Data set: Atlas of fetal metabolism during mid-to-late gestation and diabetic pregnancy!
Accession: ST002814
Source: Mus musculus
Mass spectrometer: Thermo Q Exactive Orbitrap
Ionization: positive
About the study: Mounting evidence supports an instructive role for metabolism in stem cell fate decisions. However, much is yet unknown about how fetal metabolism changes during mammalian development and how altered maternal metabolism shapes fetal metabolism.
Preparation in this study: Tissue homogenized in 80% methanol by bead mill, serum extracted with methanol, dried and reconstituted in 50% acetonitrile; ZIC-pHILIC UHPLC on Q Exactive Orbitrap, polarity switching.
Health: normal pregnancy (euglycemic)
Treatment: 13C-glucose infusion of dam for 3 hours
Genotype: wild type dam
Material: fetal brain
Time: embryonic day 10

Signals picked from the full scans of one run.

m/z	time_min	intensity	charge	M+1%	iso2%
381.2965	22.92	1.8e4	-	-	-
394.3519	22.92	1.8e4	-	-	-
177.1271	22.92	1.8e4	-	-	-
262.2373	22.92	1.8e4	-	-	-
438.3779	22.92	1.6e4	-	-	-
249.1851	22.92	1.5e4	-	-	-
306.2995	22.92	1.4e4	-	-	-
358.2005	22.92	1.4e4	-	-	-
146.1174	22.92	1.4e4	-	-	-
255.2316	22.92	1.3e4	-	-	-
299.2576	22.92	1.3e4	-	-	-
286.2735	22.92	1.3e4	-	-	-
313.9826	22.92	1.3e4	-	-	-
348.3098	22.92	1.3e4	-	-	-
311.9443	22.92	1.2e4	-	-	-
283.2625	22.92	1.2e4	-	-	-
91.0547	22.92	1.2e4	-	-	-
270.2788	22.92	1.2e4	-	-	-
408.3677	22.92	1.1e4	-	-	-
294.2058	22.92	1.1e4	-	-	-
188.1644	22.92	1.1e4	-	-	-
451.9077	22.92	1.1e4	-	-	-
221.0167	22.92	1.1e4	-	-	-
268.1901	22.92	1.0e4	-	-	-
232.1903	22.92	9.5e3	-	-	-
526.4301	22.92	9.3e3	-	-	-
256.9830	22.92	8.1e3	-	-	-
352.9707	22.92	7.6e3	-	-	-
225.1846	22.92	7.2e3	-	-	-
314.1460	22.98	1.1e5	1	12	-
117.0700	22.98	9.7e4	1	12	-
238.1797	22.98	8.9e4	1	18	-
158.1538	22.98	8.4e4	-	-	-
383.2167	22.98	8.3e4	1	20	-
228.2318	22.98	6.1e4	-	-	-
212.0864	22.98	5.9e4	-	-	-
200.2007	22.98	4.8e4	-	-	-
224.2005	22.98	4.8e4	-	-	-
222.1485	22.98	4.1e4	-	-	-
401.2469	22.98	3.9e4	-	-	-
405.1987	22.98	3.4e4	-	-	-
186.1851	22.98	3.3e4	-	-	-
406.2214	22.98	3.2e4	-	-	-
210.1852	22.98	3.1e4	-	-	-
214.1798	22.98	2.8e4	-	-	-
432.8846	22.98	2.8e4	-	-	-
330.2168	22.98	2.7e4	-	-	-
231.1159	22.98	2.6e4	-	-	-
225.1957	22.98	2.6e4	-	-	-
300.2890	22.98	2.6e4	-	-	-
370.2328	22.98	2.5e4	-	-	-
283.2817	22.98	2.5e4	-	-	-
280.2627	22.98	2.3e4	-	-	-
423.2481	22.98	2.3e4	-	-	-
198.1851	22.98	2.0e4	-	-	-
251.1751	22.98	2.0e4	-	-	-
256.2264	22.98	2.0e4	-	-	-
297.1592	22.98	1.9e4	-	-	-
161.0959	22.98	1.9e4	-	-	-
445.9166	22.98	1.9e4	-	-	-
242.2472	22.98	1.9e4	-	-	-
230.2108	22.98	1.9e4	-	-	-
174.1487	22.98	1.9e4	-	-	-
212.1353	22.98	1.9e4	-	-	-
261.1591	22.98	1.9e4	-	-	-
313.1896	22.98	1.8e4	-	-	-
226.1796	22.98	1.8e4	-	-	-
452.8802	22.98	1.8e4	-	-	-
353.2061	22.98	1.8e4	-	-	-
223.1802	22.98	1.7e4	-	-	-
241.0854	22.98	1.7e4	-	-	-
680.4786	22.98	1.7e4	-	-	-
428.8904	22.98	1.7e4	-	-	-
212.0517	22.98	1.6e4	-	-	-
257.2215	22.98	1.6e4	-	-	-
194.1539	22.98	1.6e4	-	-	-
234.1849	22.98	1.5e4	-	-	-
310.2004	22.98	1.5e4	-	-	-
545.9978	22.98	1.5e4	-	-	-
335.1568	22.98	1.4e4	-	-	-
316.2839	22.98	1.4e4	-	-	-
212.0330	22.98	1.3e4	-	-	-
201.1847	22.98	1.3e4	-	-	-
299.3049	22.98	1.3e4	-	-	-
222.1847	22.98	1.3e4	-	-	-
184.1331	22.98	1.3e4	-	-	-
240.1957	22.98	1.2e4	-	-	-
223.1687	22.98	1.2e4	-	-	-
91.0540	22.98	1.2e4	-	-	-
336.3253	22.98	1.2e4	-	-	-
208.1694	22.98	1.1e4	-	-	-
236.1638	22.98	1.1e4	-	-	-
265.1904	22.98	1.1e4	-	-	-
327.0773	22.98	1.1e4	-	-	-
163.0751	22.98	9.8e3	-	-	-
179.1064	22.98	9.5e3	-	-	-
242.2109	22.98	9.5e3	-	-	-
280.9830	22.98	8.6e3	-	-	-
242.1747	22.98	8.5e3	-	-	-
166.1225	22.98	8.4e3	-	-	-
287.2210	22.98	7.7e3	-	-	-
237.1957	23.03	2.0e5	1	15	-
249.1957	23.03	1.3e5	1	15	-
256.2630	23.03	8.8e4	1	17	-
338.3409	23.03	8.5e4	1	23	-
250.1797	23.03	7.6e4	1	17	-
236.0732	23.03	5.2e4	-	-	-
172.1693	23.03	4.5e4	-	-	-
212.0579	23.03	3.9e4	-	-	-
181.1332	23.03	3.2e4	-	-	-
220.1692	23.03	3.2e4	-	-	-
200.1643	23.03	3.1e4	-	-	-
433.3564	23.03	2.3e4	-	-	-
214.2163	23.03	2.1e4	-	-	-
144.1382	23.03	1.9e4	-	-	-
284.2941	23.03	1.7e4	-	-	-
230.1172	23.03	1.5e4	-	-	-
165.1021	23.03	1.5e4	-	-	-
219.0470	23.03	1.5e4	-	-	-
219.0984	23.03	1.5e4	-	-	-
156.1381	23.03	1.4e4	-	-	-
388.2108	23.03	1.4e4	-	-	-
154.1224	23.03	1.3e4	-	-	-
264.2065	23.03	1.3e4	-	-	-
318.9380	23.03	1.2e4	-	-	-
182.1173	23.03	1.2e4	-	-	-
247.1800	23.03	1.2e4	-	-	-
147.0802	23.03	1.1e4	-	-	-
119.0857	23.03	1.1e4	-	-	-
170.1538	23.03	9.3e3	-	-	-
253.1907	23.03	7.6e3	-	-	-
169.1334	23.09	7.3e4	-	-	-
212.1281	23.09	6.3e4	-	-	-
188.9574	23.09	5.1e4	-	-	-
190.9571	23.09	4.8e4	-	-	-
151.0864	23.09	3.2e4	-	-	-
180.1016	23.09	2.9e4	-	-	-
236.2005	23.09	2.1e4	-	-	-
400.8866	23.09	2.0e4	-	-	-
391.9595	23.09	1.8e4	-	-	-
162.0911	23.09	1.6e4	-	-	-
250.9872	23.09	1.5e4	-	-	-
396.9148	23.09	1.5e4	-	-	-
226.1221	23.09	1.4e4	-	-	-
179.1175	23.09	1.1e4	-	-	-
164.1068	23.09	1.1e4	-	-	-
168.1381	23.09	1.0e4	-	-	-
220.1328	23.15	1.1e5	1	13	-
202.1225	23.15	8.2e4	-	-	-
195.1854	23.15	2.4e4	-	-	-
181.1697	23.15	2.3e4	-	-	-
139.1228	23.15	1.7e4	-	-	-
313.3203	23.15	1.0e4	-	-	-
150.0912	23.15	9.2e3	-	-	-
125.1073	23.15	8.9e3	-	-	-
145.9853	23.15	7.5e3	-	-	-
218.2110	23.20	7.8e4	-	-	-
158.0962	23.20	3.1e4	-	-	-
144.0806	23.20	1.7e4	-	-	-
226.1588	23.20	1.5e4	-	-	-
198.0911	23.20	1.3e4	-	-	-
195.1128	23.20	1.3e4	-	-	-
219.1487	23.20	1.1e4	-	-	-
184.0729	23.20	7.9e3	-	-	-
212.0535	23.20	7.1e3	-	-	-
138.0548	23.20	6.3e3	-	-	-
122.0601	23.26	7.3e4	-	-	-
184.1693	23.26	1.8e4	-	-	-
234.0905	23.26	5.8e3	-	-	-
103.0869	23.26	4.3e3	-	-	-
138.0660	23.32	2.3e4	-	-	-
614.5700	23.32	9.8e3	1	41	-
198.0549	23.32	9.0e3	-	-	-
147.0551	23.32	7.1e3	-	-	-
308.0902	23.32	5.9e3	-	-	-
198.1274	23.32	5.7e3	-	-	-
180.0805	23.38	5.6e3	-	-	-
85.0513	23.38	4.5e3	-	-	-
212.1264	23.44	2.7e4	-	-	-
136.1119	23.44	8.6e3	-	-	-
642.6013	23.44	6.9e3	-	-	-
171.0876	23.44	4.9e3	-	-	-
392.9586	23.44	3.8e3	-	-	-
180.9813	23.50	1.2e4	-	-	-
300.9275	23.50	5.1e3	-	-	-
193.1698	23.50	4.9e3	-	-	-
151.0322	23.56	7.5e3	-	-	-
298.3460	23.56	6.5e3	-	-	-
270.3146	23.62	7.0e3	-	-	-
399.2118	23.62	3.8e3	-	-	-
371.0283	23.68	4.5e3	-	-	-
241.2158	23.68	3.5e3	-	-	-
242.2835	23.74	2.3e4	1	16	-
239.1284	23.74	5.0e3	-	-	-
198.0078	23.74	4.5e3	-	-	-
213.1954	23.74	4.5e3	-	-	-
148.0965	23.74	4.2e3	-	-	-
229.1262	23.74	3.6e3	-	-	-
200.9678	23.86	1.5e4	-	-	-
196.0125	23.86	1.1e4	-	-	-
